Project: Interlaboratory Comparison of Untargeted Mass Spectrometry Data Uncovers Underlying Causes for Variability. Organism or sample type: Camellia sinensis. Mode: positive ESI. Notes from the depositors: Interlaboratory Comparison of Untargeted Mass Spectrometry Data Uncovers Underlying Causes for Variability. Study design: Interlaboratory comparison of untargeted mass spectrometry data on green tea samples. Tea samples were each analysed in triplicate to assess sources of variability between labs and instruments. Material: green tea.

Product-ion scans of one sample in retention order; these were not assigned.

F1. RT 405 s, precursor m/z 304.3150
mz <- c(212.2365, 91.0555, 139.0394, 92.0590, 213.2362, 247.0505, 151.1086, 273.1867, 264.8339, 225.1133, 285.1717, 265.1459)
intensity <- c(100, 62, 15, 13, 7, 6, 4, 4, 4, 4, 4, 3)

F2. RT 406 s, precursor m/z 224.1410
mz <- c(165.0552, 93.0701, 121.0655, 101.9505, 166.0578, 79.0539, 119.0503, 142.9753, 58.0659, 94.0733, 138.9706, 182.9624, 122.0687, 91.0536, 100.1071)
intensity <- c(100, 30, 30, 23, 10, 5, 4, 4, 4, 3, 3, 3, 3, 2, 2)

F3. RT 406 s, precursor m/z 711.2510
mz <- c(184.0708, 261.2243, 659.1403, 701.3315, 372.1780, 131.0440, 195.0895, 405.3211, 191.1862, 243.1248, 543.2700, 74.0579, 626.1602, 659.1119, 551.6813, 229.1380, 312.2445, 658.3389)
intensity <- c(100, 36, 28, 28, 23, 22, 21, 20, 19, 17, 16, 15, 15, 15, 14, 13, 13, 12)

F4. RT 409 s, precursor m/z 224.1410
mz <- c(165.0550, 93.0705, 121.0669, 101.9509, 166.0593, 79.0545, 119.0498, 100.1125, 58.0646, 60.0814, 182.9603, 83.0881)
intensity <- c(100, 26, 23, 22, 13, 10, 4, 4, 3, 3, 3, 2)

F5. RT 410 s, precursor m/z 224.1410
mz <- c(165.0554, 93.0700, 121.0657, 101.9512, 166.0594, 79.0543, 100.1102, 58.0651, 119.0524, 60.0797, 182.9630, 94.0719, 109.1041, 99.9711, 141.9343, 120.0534, 167.0623, 142.9769)
intensity <- c(100, 37, 31, 21, 14, 8, 6, 5, 4, 4, 4, 3, 3, 3, 3, 2, 2, 2)

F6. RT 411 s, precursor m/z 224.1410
mz <- c(165.0556, 93.0700, 121.0657, 101.9503, 166.0593, 79.0538, 142.9771, 94.0736, 58.0658, 119.0514, 100.1125, 99.9686, 137.9646, 141.9373)
intensity <- c(100, 32, 28, 21, 8, 6, 5, 4, 4, 3, 2, 2, 2, 2)

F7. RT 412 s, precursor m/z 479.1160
mz <- c(337.2739, 338.2774, 339.2799, 441.2955, 396.1077, 337.2336, 295.1967, 439.1658, 402.0578, 139.0372, 133.0908, 465.3024)
intensity <- c(100, 27, 7, 4, 3, 3, 3, 2, 2, 2, 2, 2)

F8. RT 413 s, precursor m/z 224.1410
mz <- c(165.0554, 93.0706, 121.0646, 101.9507, 166.0597, 79.0554, 119.0516, 100.1124, 58.0655, 94.0736, 138.9740, 137.9653, 122.0693, 101.9685, 142.9774, 99.9688, 91.0539, 167.0613)
intensity <- c(100, 30, 28, 17, 9, 8, 6, 5, 4, 4, 3, 3, 3, 3, 3, 3, 3, 2)

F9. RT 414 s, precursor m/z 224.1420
mz <- c(165.0554, 93.0705, 121.0654, 101.9505, 166.0580, 79.0548, 119.0481, 60.0809, 58.0644, 142.9785, 137.9627, 98.9666, 100.1106, 138.9759, 99.9702, 94.0796)
intensity <- c(100, 39, 35, 19, 12, 6, 5, 4, 4, 3, 3, 3, 3, 3, 2, 2)

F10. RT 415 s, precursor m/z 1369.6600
mz <- c(625.1624, 767.4474, 768.4539, 627.1697, 619.1602, 768.4941, 712.2664, 550.3840, 211.1535, 899.9189, 1309.5358, 163.0620, 769.4500, 331.2270, 542.3220, 365.1034, 793.4190, 583.3688)
intensity <- c(100, 60, 53, 16, 15, 14, 14, 12, 11, 11, 10, 9, 9, 9, 9, 9, 9, 8)

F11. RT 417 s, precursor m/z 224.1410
mz <- c(165.0554, 93.0704, 121.0665, 101.9491, 207.0322, 79.0541, 166.0567, 100.1130, 119.0497, 122.0699, 182.9635, 99.9708, 58.0653, 142.9729, 141.9377, 208.0347, 142.9827)
intensity <- c(100, 32, 24, 19, 12, 11, 9, 6, 5, 3, 3, 3, 3, 2, 2, 2, 2)

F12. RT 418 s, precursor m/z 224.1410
mz <- c(165.0548, 121.0652, 93.0707, 101.9515, 79.0552, 166.0591, 137.9645, 207.0347, 60.0806, 153.0605, 142.9773, 143.9583, 58.0639, 182.9615, 138.9701, 119.0458)
intensity <- c(100, 30, 27, 17, 8, 7, 5, 5, 4, 3, 3, 3, 3, 3, 3, 2)

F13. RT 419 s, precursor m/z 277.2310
mz <- c(135.1168, 121.1016, 107.0858, 93.0700, 149.1326, 79.0548, 133.1021, 95.0860, 81.0698, 163.1496, 109.1024, 259.2054, 235.1683, 147.1167, 207.1365, 119.0858, 136.1210, 221.1542)
intensity <- c(100, 74, 46, 46, 45, 22, 20, 20, 18, 16, 14, 13, 12, 11, 9, 9, 9, 9)

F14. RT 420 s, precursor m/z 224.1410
mz <- c(165.0552, 93.0696, 121.0646, 101.9506, 166.0583, 79.0530, 142.9758, 100.1131, 60.0813, 119.0537, 58.0656, 171.0547, 99.9708, 138.9730, 122.0722, 91.0547, 167.0608, 119.0842)
intensity <- c(100, 36, 25, 16, 8, 6, 4, 4, 4, 3, 3, 3, 3, 3, 3, 2, 2, 2)

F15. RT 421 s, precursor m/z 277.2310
mz <- c(135.1176, 121.1020, 107.0864, 149.1324, 93.0699, 95.0852, 109.1012, 81.0706, 79.0546, 133.1012, 259.2062, 163.1507, 147.1165, 221.1560, 122.1067, 119.0871, 235.1705, 195.9304)
intensity <- c(100, 70, 55, 51, 42, 25, 23, 22, 21, 20, 18, 15, 13, 11, 11, 9, 9, 9)

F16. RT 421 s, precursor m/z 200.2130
mz <- c(88.0772, 102.0922, 74.0604, 116.1066, 117.9599, 100.0776, 130.1220, 96.9639, 71.0871, 57.0699, 175.1481, 121.1012, 85.1009, 76.9311)
intensity <- c(100, 66, 17, 14, 14, 8, 8, 8, 7, 7, 6, 5, 5, 5)

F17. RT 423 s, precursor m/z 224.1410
mz <- c(165.0546, 93.0708, 121.0638, 101.9503, 166.0585, 79.0552, 143.1163, 182.9647, 100.1106, 94.0732, 91.0552, 122.0697, 99.9727, 142.9774, 60.0818, 144.1368, 119.0467, 207.0354)
intensity <- c(100, 36, 31, 12, 11, 5, 5, 5, 4, 4, 4, 3, 3, 3, 3, 2, 2, 2)

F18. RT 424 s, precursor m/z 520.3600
mz <- c(184.0739, 104.1077, 502.3289, 503.3299, 185.0770, 105.1109, 258.1098, 337.2737)
intensity <- c(100, 62, 26, 10, 6, 4, 3, 3)

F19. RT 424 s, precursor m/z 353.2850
mz <- c(261.2215, 243.2108, 262.2241, 335.2577, 95.0856, 173.1329, 109.1013, 149.1325, 135.1189, 121.1022, 81.0701, 123.1189, 163.1471, 147.1170, 145.1027, 161.1339, 296.2916, 187.1501)
intensity <- c(100, 24, 20, 18, 15, 13, 13, 12, 12, 12, 11, 9, 9, 8, 8, 8, 8, 7)

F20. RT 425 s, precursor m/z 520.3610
mz <- c(184.0739, 104.1076, 502.3292, 503.3326, 185.0769, 105.1106, 258.1089, 337.2737)
intensity <- c(100, 62, 26, 8, 6, 4, 4, 3)

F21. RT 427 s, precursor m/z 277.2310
mz <- c(195.9267, 107.0891, 220.9147, 135.1201, 121.1001, 95.0859, 149.1338, 197.9236, 277.2303, 201.0361, 177.9173, 201.0587, 93.0691, 181.1256, 201.0478, 81.0697, 184.0749, 109.1007)
intensity <- c(100, 84, 74, 56, 56, 43, 37, 34, 31, 30, 30, 28, 26, 22, 22, 22, 20, 20)

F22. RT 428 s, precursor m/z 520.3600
mz <- c(184.0744, 104.1071, 502.3308, 503.3298, 185.0786, 105.1107, 337.2747, 258.1108)
intensity <- c(100, 57, 24, 8, 5, 4, 2, 2)

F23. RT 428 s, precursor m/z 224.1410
mz <- c(165.0553, 93.0702, 121.0658, 101.9493, 166.0580, 79.0540, 119.0500, 100.1134, 99.9700, 58.0655, 122.0697, 142.9783, 60.0813, 143.1157, 94.0735, 137.9690, 138.9708)
intensity <- c(100, 33, 32, 10, 9, 8, 5, 4, 4, 4, 4, 4, 3, 2, 2, 2, 2)

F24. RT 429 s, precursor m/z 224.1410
mz <- c(165.0541, 93.0710, 121.0655, 101.9499, 166.0566, 91.0541, 79.0553, 119.0496, 142.9766, 137.9626, 182.9549)
intensity <- c(100, 34, 24, 14, 10, 7, 6, 5, 3, 3, 2)

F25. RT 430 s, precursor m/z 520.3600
mz <- c(184.0746, 104.1073, 502.3283, 337.2715, 185.0757, 105.1127, 503.3222, 503.3484, 106.1080, 396.1078, 263.2336, 339.2702, 383.1771, 501.3395, 349.1796, 145.0743, 213.1623, 349.1585)
intensity <- c(100, 62, 34, 14, 6, 5, 4, 4, 4, 3, 3, 3, 3, 3, 3, 2, 2, 2)

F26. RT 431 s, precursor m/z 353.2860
mz <- c(261.2216, 262.2247, 243.2108, 135.1176, 149.1329, 109.1019, 173.1332, 123.1177, 95.0857, 121.1016, 163.1478, 81.0704, 187.1490, 159.1176, 335.2588, 161.1332, 107.0859, 145.1017)
intensity <- c(100, 23, 22, 13, 12, 11, 11, 10, 9, 9, 8, 8, 8, 7, 7, 7, 6, 6)

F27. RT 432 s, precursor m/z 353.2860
mz <- c(261.2216, 262.2247, 243.2112, 135.1172, 149.1330, 109.1016, 95.0861, 173.1327, 121.1019, 123.1175, 163.1487, 81.0697, 159.1175, 335.2577, 187.1481, 161.1331, 107.0857, 145.1013)
intensity <- c(100, 21, 21, 12, 11, 11, 10, 10, 9, 9, 9, 8, 8, 7, 7, 6, 6, 6)

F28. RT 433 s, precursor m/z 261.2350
mz <- c(243.2115, 135.1170, 149.1327, 121.1019, 107.0868, 163.1488, 161.1319, 93.0700, 81.0702, 95.0857, 173.1343, 133.1024, 147.1170, 244.2136, 109.1016, 159.1165, 145.1030, 175.1485)
intensity <- c(100, 95, 88, 74, 48, 47, 45, 36, 33, 32, 30, 30, 30, 27, 26, 26, 21, 20)

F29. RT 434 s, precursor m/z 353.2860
mz <- c(261.2212, 262.2254, 243.2090, 135.1180, 315.1950, 95.0870, 149.1337, 121.1013, 173.1326, 81.0704, 123.1182, 109.1015, 187.1132, 163.1491, 107.0856, 159.1176, 161.1334, 187.1491)
intensity <- c(100, 24, 21, 15, 14, 12, 12, 11, 9, 9, 9, 9, 9, 8, 8, 8, 7, 7)

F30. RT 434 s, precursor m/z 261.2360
mz <- c(243.2108, 135.1182, 121.1007, 136.9311, 149.1314, 163.1467, 105.0695, 81.0709, 140.9232, 123.1180, 161.1303, 223.9723, 107.0854, 219.1755, 119.0856, 150.1370, 145.1022, 177.1628)
intensity <- c(100, 89, 72, 62, 55, 49, 40, 36, 27, 26, 26, 25, 25, 20, 19, 15, 15, 15)

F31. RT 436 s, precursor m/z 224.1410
mz <- c(165.0551, 93.0701, 121.0652, 101.9502, 166.0588, 79.0559, 119.0482, 137.9647, 100.1113, 91.0515, 120.0521, 122.0720, 122.0636, 138.9736)
intensity <- c(100, 32, 26, 16, 13, 6, 4, 4, 4, 3, 3, 3, 2, 2)

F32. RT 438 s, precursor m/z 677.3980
mz <- c(515.3357, 661.4067, 343.1356, 662.4605, 483.3441, 662.4278, 147.0399, 173.1413, 519.3268, 659.3058, 397.2834, 313.2736, 583.3749, 595.3096, 503.3523, 137.0588, 235.1688, 544.2966)
intensity <- c(100, 63, 47, 45, 43, 39, 37, 37, 37, 33, 29, 28, 28, 28, 28, 27, 27, 25)

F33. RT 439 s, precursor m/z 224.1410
mz <- c(165.0555, 93.0705, 121.0651, 166.0609, 101.9503, 100.1122, 79.0544, 60.0801, 58.0647, 94.0743, 99.9701, 119.0512, 91.0561, 122.0668, 103.0563, 145.8973, 77.0356, 137.9659)
intensity <- c(100, 35, 30, 15, 12, 9, 8, 5, 4, 3, 3, 3, 3, 3, 2, 2, 2, 2)

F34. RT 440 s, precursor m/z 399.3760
mz <- c(296.2946, 297.2981, 283.2627, 284.2708, 298.2984)
intensity <- c(100, 24, 18, 3, 3)

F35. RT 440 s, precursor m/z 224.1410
mz <- c(165.0552, 93.0700, 121.0652, 101.9500, 166.0580, 100.1115, 79.0549, 58.0654, 94.0756, 60.0806, 142.9722, 122.0705, 119.0485, 77.0391, 91.0519, 138.9737, 182.9596, 99.9724)
intensity <- c(100, 40, 40, 17, 9, 9, 8, 6, 4, 4, 4, 4, 3, 3, 2, 2, 2, 2)

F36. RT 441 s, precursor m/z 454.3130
mz <- c(313.2741, 314.2786, 282.2817, 413.2661, 393.2424, 414.2679, 393.2218, 436.2812, 198.0562, 301.1401)
intensity <- c(100, 22, 10, 9, 6, 3, 3, 2, 2, 2)

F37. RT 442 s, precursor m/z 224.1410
mz <- c(165.0560, 121.0662, 93.0712, 101.9497, 166.0579, 79.0523, 91.0533, 100.1142, 119.0520, 122.0662, 143.1203, 58.0652, 142.9746, 98.9638, 138.9741)
intensity <- c(100, 39, 38, 23, 11, 6, 5, 4, 4, 4, 4, 3, 2, 2, 2)

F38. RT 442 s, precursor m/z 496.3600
mz <- c(184.0739, 104.1077, 478.3300, 233.1546, 479.3306, 185.0771, 481.3300, 105.1103, 251.1646, 173.1334, 313.2741, 439.3221, 258.1094, 86.0960, 201.1283)
intensity <- c(100, 59, 23, 18, 6, 6, 5, 4, 4, 3, 3, 3, 3, 2, 2)

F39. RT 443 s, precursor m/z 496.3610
mz <- c(184.0740, 104.1078, 478.3298, 479.3334, 185.0763, 233.1540, 105.1105, 258.1096, 313.2734)
intensity <- c(100, 61, 27, 8, 7, 4, 4, 4, 3)

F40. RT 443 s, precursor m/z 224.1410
mz <- c(165.0553, 93.0698, 121.0652, 101.9501, 166.0586, 91.0562, 79.0542, 100.1110, 142.9777, 119.0498, 122.0664, 60.0815, 77.0377, 137.9682, 94.0731)
intensity <- c(100, 39, 29, 17, 10, 6, 6, 6, 5, 4, 4, 4, 3, 3, 2)

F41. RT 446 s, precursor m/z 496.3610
mz <- c(184.0742, 104.1074, 478.3301, 185.0779, 479.3316, 258.1117, 480.3724, 105.1113, 313.2795, 86.0985)
intensity <- c(100, 56, 29, 7, 6, 4, 4, 3, 2, 2)

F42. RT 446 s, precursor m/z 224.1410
mz <- c(165.0553, 93.0698, 121.0650, 101.9497, 79.0554, 166.0581, 119.0490, 100.1140, 60.0797, 122.0699, 91.0561, 99.9701, 58.0665, 95.0854, 137.9616, 181.1055)
intensity <- c(100, 32, 27, 22, 11, 7, 4, 4, 4, 3, 3, 3, 2, 2, 2, 2)

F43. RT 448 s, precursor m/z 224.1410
mz <- c(165.0559, 93.0698, 121.0649, 101.9509, 166.0597, 79.0547, 119.0499, 94.0721, 100.1127, 142.9751, 182.9618, 137.9635, 58.0650, 122.0702, 92.0632)
intensity <- c(100, 41, 27, 15, 13, 8, 8, 4, 4, 3, 3, 3, 3, 3, 3)

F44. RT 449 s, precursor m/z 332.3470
mz <- c(240.2682, 91.0544, 241.2706)
intensity <- c(100, 38, 18)

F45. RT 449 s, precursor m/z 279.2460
mz <- c(95.0855, 81.0700, 109.1016, 123.1172, 137.1333, 67.0542, 173.1331, 151.1473, 135.1157, 195.1396, 261.2211, 121.1006, 131.0868, 149.1330, 159.1180, 96.0898, 187.1461, 209.1549)
intensity <- c(100, 84, 39, 35, 34, 28, 23, 16, 14, 13, 13, 12, 12, 10, 10, 10, 10, 9)

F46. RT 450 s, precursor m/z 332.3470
mz <- c(240.2680, 91.0548, 241.2742, 291.1346, 58.0652)
intensity <- c(100, 56, 23, 8, 5)

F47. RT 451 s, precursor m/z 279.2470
mz <- c(95.0862, 81.0699, 109.1013, 201.0463, 67.0544, 123.1194, 261.2233, 195.1379, 159.1210, 156.8902, 181.1271, 223.1733, 197.9263, 135.1129, 121.1030, 85.0642, 82.0729, 83.0901)
intensity <- c(100, 98, 75, 50, 40, 35, 31, 22, 19, 18, 18, 17, 17, 17, 16, 16, 15, 14)

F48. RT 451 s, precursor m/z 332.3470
mz <- c(240.2686, 91.0547, 241.2717, 58.0652, 240.9071)
intensity <- c(100, 41, 13, 5, 4)

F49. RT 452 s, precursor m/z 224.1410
mz <- c(165.0549, 93.0699, 121.0652, 101.9500, 166.0604, 100.1108, 119.0498, 79.0499, 122.0709, 182.9608, 60.0805, 58.0667, 95.0833, 79.0577)
intensity <- c(100, 31, 31, 17, 12, 10, 5, 4, 4, 3, 2, 2, 2, 2)

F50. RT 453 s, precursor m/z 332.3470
mz <- c(240.2693, 91.0543, 241.2722, 109.1007, 58.0660)
intensity <- c(100, 49, 31, 5, 5)

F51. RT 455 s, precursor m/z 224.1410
mz <- c(165.0551, 121.0655, 93.0703, 101.9498, 166.0580, 79.0564, 119.0485, 100.1121, 58.0652, 138.9713, 60.0795, 91.0542, 142.9765, 137.9636, 122.0672, 141.9374)
intensity <- c(100, 34, 29, 17, 14, 5, 4, 4, 4, 3, 3, 3, 3, 3, 2, 2)

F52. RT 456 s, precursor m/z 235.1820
mz <- c(179.1077, 195.0839, 138.0661, 195.9292, 57.0702, 154.9050, 195.0949, 95.0832, 179.0709, 147.1674, 219.2120, 187.2154, 196.0923, 197.9281, 177.0514, 156.8980, 136.9301, 122.0298)
intensity <- c(100, 43, 27, 20, 15, 14, 13, 9, 8, 6, 5, 5, 5, 5, 5, 5, 5, 4)

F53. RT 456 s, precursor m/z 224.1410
mz <- c(165.0555, 121.0656, 93.0705, 101.9503, 166.0589, 79.0553, 58.0656, 143.1190, 137.9630, 138.9732, 91.0515, 94.0728, 119.0482, 77.0403)
intensity <- c(100, 32, 30, 19, 13, 11, 4, 4, 3, 3, 3, 2, 2, 2)

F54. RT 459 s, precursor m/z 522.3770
mz <- c(184.0737, 104.1074, 504.3433, 505.3516, 185.0762, 105.1106, 258.1077, 339.2882, 86.0963)
intensity <- c(100, 63, 24, 9, 6, 5, 4, 2, 2)

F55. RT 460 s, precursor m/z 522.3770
mz <- c(184.0733, 104.1076, 504.3444, 505.3489, 105.1104, 185.0761, 258.1099, 339.2875, 86.0952)
intensity <- c(100, 66, 26, 10, 5, 4, 3, 3, 2)

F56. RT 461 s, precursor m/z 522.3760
mz <- c(184.0745, 104.1077, 504.3437, 185.0764, 505.3496, 339.2867, 86.0952)
intensity <- c(100, 63, 27, 8, 6, 3, 3)

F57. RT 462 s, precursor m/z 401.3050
mz <- c(283.2677, 239.2391, 119.0504, 283.2424, 95.0517, 240.2312, 312.2972, 297.3057, 301.1763, 159.1168, 345.7486, 311.2027, 284.2609, 311.1138, 95.0822, 231.1342, 359.1591, 343.1892)
intensity <- c(100, 54, 25, 18, 16, 13, 12, 12, 12, 11, 11, 11, 10, 9, 8, 8, 8, 8)

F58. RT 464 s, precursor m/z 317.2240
mz <- c(278.2700, 219.1739, 278.2224, 279.2632, 139.1040, 153.0539, 136.9314, 279.0962, 187.1250, 282.3264, 259.2059, 153.1278, 183.1736, 277.1754, 199.1364, 261.1372, 85.0658, 235.1729)
intensity <- c(100, 70, 63, 57, 49, 42, 39, 39, 38, 35, 32, 31, 30, 27, 27, 26, 26, 26)

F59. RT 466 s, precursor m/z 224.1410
mz <- c(165.0547, 93.0702, 121.0651, 166.0579, 119.0460, 79.0533, 101.9506, 141.9367, 58.0653, 100.1139, 91.0549, 77.0393)
intensity <- c(100, 35, 23, 11, 9, 8, 5, 4, 4, 3, 3, 3)

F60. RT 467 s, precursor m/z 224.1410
mz <- c(165.0546, 93.0700, 121.0646, 166.0605, 105.0332, 101.9495, 79.0546, 58.0667, 91.0563, 120.0538, 139.9727, 94.0730, 138.9720, 142.9752, 119.0516, 143.1154, 60.0799, 141.9393)
intensity <- c(100, 39, 28, 11, 10, 7, 7, 6, 4, 3, 3, 3, 3, 3, 3, 2, 2, 2)

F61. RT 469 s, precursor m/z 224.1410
mz <- c(165.0550, 93.0704, 105.0339, 121.0663, 147.0455, 166.0581, 79.0552, 100.1124, 101.9532, 99.9705, 60.0799, 143.9592, 94.0714, 142.9782, 81.0696, 77.0394, 95.0823, 58.0639)
intensity <- c(100, 32, 25, 24, 10, 8, 8, 7, 6, 4, 3, 3, 3, 3, 3, 2, 2, 2)

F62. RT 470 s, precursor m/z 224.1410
mz <- c(165.0550, 93.0700, 121.0654, 101.9503, 166.0601, 60.0805, 137.9627, 58.0651, 91.0533, 141.9361, 100.1103, 119.0484, 100.1185, 79.0529, 97.1030, 122.0664, 105.0349, 94.0677)
intensity <- c(100, 36, 25, 12, 10, 6, 5, 5, 4, 4, 3, 3, 3, 3, 3, 3, 2, 2)

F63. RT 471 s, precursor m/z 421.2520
mz <- c(321.1438, 146.9825, 221.0549, 322.1487, 203.0449)
intensity <- c(100, 29, 14, 14, 12)

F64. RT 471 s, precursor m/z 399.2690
mz <- c(199.0734, 299.1624, 101.0969, 83.0862, 143.0110, 300.1651, 357.1471, 200.0761, 57.0701, 243.0998, 358.1473, 98.9839, 225.0912, 124.9997, 296.2947, 55.0540)
intensity <- c(100, 58, 23, 14, 11, 7, 6, 6, 6, 4, 4, 3, 2, 2, 2, 2)

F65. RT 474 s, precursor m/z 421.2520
mz <- c(321.1426, 146.9826, 221.0544, 203.0446, 322.1492, 341.1660, 342.1806, 284.6976, 341.2461)
intensity <- c(100, 27, 19, 13, 13, 4, 3, 3, 3)

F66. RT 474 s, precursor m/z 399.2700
mz <- c(199.0735, 299.1618, 357.1494, 101.0968, 283.2609, 296.2953, 358.1504, 143.0096, 83.0862, 200.0789, 300.1671, 129.0530, 284.2675, 384.1866, 311.2872, 57.0693, 359.1479, 229.1255)
intensity <- c(100, 73, 32, 27, 18, 15, 14, 14, 11, 7, 6, 5, 5, 4, 4, 3, 3, 3)

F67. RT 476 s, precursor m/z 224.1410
mz <- c(165.0547, 93.0701, 121.0649, 166.0588, 79.0543, 101.9503, 137.9631, 100.1125, 122.0672, 60.0817, 182.9626, 91.0524, 94.0735, 58.0643, 119.0477, 142.9757, 91.0612, 99.9705)
intensity <- c(100, 36, 27, 15, 10, 9, 6, 6, 6, 5, 4, 4, 4, 3, 3, 3, 3, 2)

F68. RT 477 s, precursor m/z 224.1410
mz <- c(165.0545, 93.0700, 121.0658, 166.0586, 101.9491, 94.0724, 119.0498, 79.0545, 58.0644, 99.9705, 137.9647, 122.0707, 142.9770, 141.9386)
intensity <- c(100, 32, 31, 13, 8, 7, 5, 5, 3, 3, 3, 3, 3, 3)

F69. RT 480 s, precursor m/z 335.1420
mz <- c(81.0718, 109.1005, 97.0993, 95.0823, 91.0562, 322.0555, 153.1310, 125.0225, 279.0599, 93.0743, 121.1007, 249.1470, 149.1305, 323.0382, 107.0862, 135.1182, 118.0005, 259.1955)
intensity <- c(100, 98, 57, 53, 48, 42, 38, 36, 33, 31, 30, 30, 30, 30, 29, 29, 27, 27)

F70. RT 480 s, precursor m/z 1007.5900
mz <- c(921.4819, 989.5475, 990.5452, 881.4516, 961.5131, 880.4835, 920.5032, 922.4893, 882.4639, 962.5175, 840.4418, 881.5037, 879.4630, 991.5449, 937.5167, 697.3452, 961.4398, 923.4810)
intensity <- c(100, 98, 83, 77, 75, 66, 38, 38, 37, 30, 26, 24, 23, 21, 20, 16, 16, 13)

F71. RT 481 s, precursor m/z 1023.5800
mz <- c(977.5048, 937.4727, 978.5068, 938.4720, 1005.5341, 827.4028, 867.4339, 1006.5418, 787.3772, 897.4355, 824.4466, 839.4429, 898.4569, 979.5143, 919.4803, 896.4609, 939.4804, 879.4559)
intensity <- c(100, 71, 64, 49, 48, 39, 36, 36, 33, 32, 22, 19, 19, 16, 15, 14, 13, 13)

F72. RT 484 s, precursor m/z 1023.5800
mz <- c(977.5074, 937.4769, 978.5051, 897.4373, 938.4727, 898.4481, 1005.5356, 1006.5518, 827.3903, 939.4764, 979.5161, 919.4735, 879.4331, 787.3714, 920.4616, 959.4849, 938.5231, 880.4334)
intensity <- c(100, 74, 50, 49, 39, 26, 25, 21, 18, 18, 15, 12, 11, 11, 10, 8, 8, 8)

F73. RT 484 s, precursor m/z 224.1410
mz <- c(165.0551, 121.0645, 93.0704, 79.0538, 166.0575, 101.9499, 119.0486, 60.0804, 138.9718, 125.0963, 99.9725, 135.1161, 143.9601, 101.9661, 100.1145)
intensity <- c(100, 36, 28, 12, 11, 9, 7, 5, 4, 3, 3, 2, 2, 2, 2)

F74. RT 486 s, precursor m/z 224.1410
mz <- c(165.0557, 93.0697, 121.0654, 101.9491, 166.0599, 58.0659, 79.0539, 119.0475, 171.1003, 125.0970, 100.1107, 143.1142, 94.0738, 122.0695, 182.9630, 60.0801, 167.0571, 97.0989)
intensity <- c(100, 41, 29, 9, 7, 7, 6, 6, 6, 5, 5, 5, 4, 4, 3, 3, 3, 3)
